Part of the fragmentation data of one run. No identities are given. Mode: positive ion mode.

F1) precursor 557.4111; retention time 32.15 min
89.0548 11
97.0977 13
117.0909 18
133.0838 68
265.1628 20
283.1707 10
309.1879 31
311.2935 11
313.3082 48
327.2047 13
333.1842 10
353.2143 28
357.3301 36
358.3284 9
371.2228 9
397.2340 19
428.2543 12
441.2733 11
503.3023 9
547.3302 15
554.5495 100
555.5551 70

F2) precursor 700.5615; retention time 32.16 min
111.1184 1
117.0893 1
133.0865 1
257.2470 1
273.1880 1
301.2704 5
302.2780 1
309.1884 1
383.0044 1
389.3237 1
407.3492 1
495.3887 2
496.3751 1
503.3047 1
516.3514 1
535.4133 1
536.4445 1
593.4470 1
683.5089 1
694.4783 1
698.6077 1
700.5537 100

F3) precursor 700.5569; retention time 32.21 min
115.0724 1
117.0862 2
301.2725 7
302.2743 1
309.1892 1
367.2243 1
477.3716 1
495.3845 2
535.4194 1
536.4151 1
683.5215 1
700.5534 100

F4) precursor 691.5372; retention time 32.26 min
283.2723 11
284.2639 9
290.2787 10
311.3026 9
334.2681 12
358.2667 18
419.3563 27
427.2811 18
447.3579 79
448.3561 27
465.3676 49
532.4523 11
550.4550 15
560.4442 22
561.4352 9
578.4492 100
579.4437 40
580.4415 10
663.5374 32
664.5330 19
677.5119 37
689.4966 11

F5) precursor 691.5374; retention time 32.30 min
132.0996 10
283.2570 8
306.2757 14
334.2727 10
358.2646 44
419.3589 27
420.3677 8
427.2860 8
447.3531 91
448.3593 27
464.3835 15
465.3668 42
466.3672 15
532.4454 14
550.4631 14
560.4283 21
578.4466 100
579.4492 51
663.5367 40
664.5464 13
677.5189 19
691.5347 61

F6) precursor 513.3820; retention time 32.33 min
111.1235 9
117.0917 11
133.0830 100
177.1069 9
265.1577 15
269.2797 9
283.1697 14
287.1683 9
309.1898 27
313.3008 24
327.1987 19
353.2230 15
357.3365 12
397.2484 19
415.2517 8
419.2076 8
441.2815 9
459.2738 22
471.1042 17
473.1022 12
503.3035 37
504.3122 12

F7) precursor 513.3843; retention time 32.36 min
97.0980 16
116.0533 9
117.0903 15
131.0699 10
133.0837 100
177.1090 17
283.1737 22
309.1873 30
313.3036 38
314.3241 11
327.1991 22
328.2076 13
353.2173 38
357.3412 19
377.2134 9
384.2244 11
415.2561 19
441.2661 10
459.2802 20
471.0998 36
473.0911 12
503.2998 30

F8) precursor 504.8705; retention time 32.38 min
91.0451 40
111.0334 43
121.0593 69
281.1447 38
307.2617 43
311.2544 41
315.2509 42
333.2499 38
348.3401 35
362.3294 58
411.2326 36
418.3127 37
422.4018 44
424.2921 37
435.3275 44
443.3712 40
445.4270 36
453.2004 51
468.2851 36
502.3994 36
502.5022 39
503.3161 100

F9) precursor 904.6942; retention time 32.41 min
115.0993 55
297.2323 57
299.0545 82
323.2275 48
355.0569 100
359.0316 98
371.1001 80
437.3047 89
442.3979 89
445.1389 64
451.1975 59
483.3593 43
539.4415 57
549.4850 66
628.6175 57
635.4765 82
690.5131 91
819.5529 73
824.5485 73
888.6306 41
889.7414 52
890.6165 50

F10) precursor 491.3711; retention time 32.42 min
95.0784 30
103.0358 100
128.0812 30
133.0793 60
283.1670 35
309.1917 72
311.1994 34
327.1992 56
348.2528 31
362.2226 42
377.2102 35
391.3440 88
408.4463 28
415.2525 35
419.3719 54
435.2274 29
438.2309 33
453.3450 47
459.4149 35
460.3150 28
481.2478 80
489.3435 73

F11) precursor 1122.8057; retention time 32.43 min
89.0543 3
111.1329 3
117.0799 4
131.0704 3
133.0872 5
137.1348 2
273.1595 2
307.1769 3
319.1367 3
465.3631 2
534.9610 3
658.1167 4
705.4225 3
924.0889 2
946.1539 2
963.6699 3
964.7274 3
966.7358 2
1093.9169 3
1106.7950 4
1119.4192 2
1122.8035 100

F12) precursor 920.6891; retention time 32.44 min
115.0609 23
117.0912 27
303.1765 30
307.7472 27
328.1977 26
340.2867 20
353.1939 19
357.3473 28
361.2074 28
389.2511 23
433.2311 22
447.2768 19
516.0740 21
534.7864 20
573.3788 24
763.5746 18
781.0780 28
823.2416 31
904.6912 23
905.6625 100
906.6544 59
917.2755 20

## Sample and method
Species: Bacteria (unidentified marine isolate)
Mass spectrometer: micrOTOF-Q II
Method: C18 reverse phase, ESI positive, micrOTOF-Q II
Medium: A1 liquid medium
Extract: ethyl acetate
Material: bacterial culture extract
Insecticidal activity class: C
Title: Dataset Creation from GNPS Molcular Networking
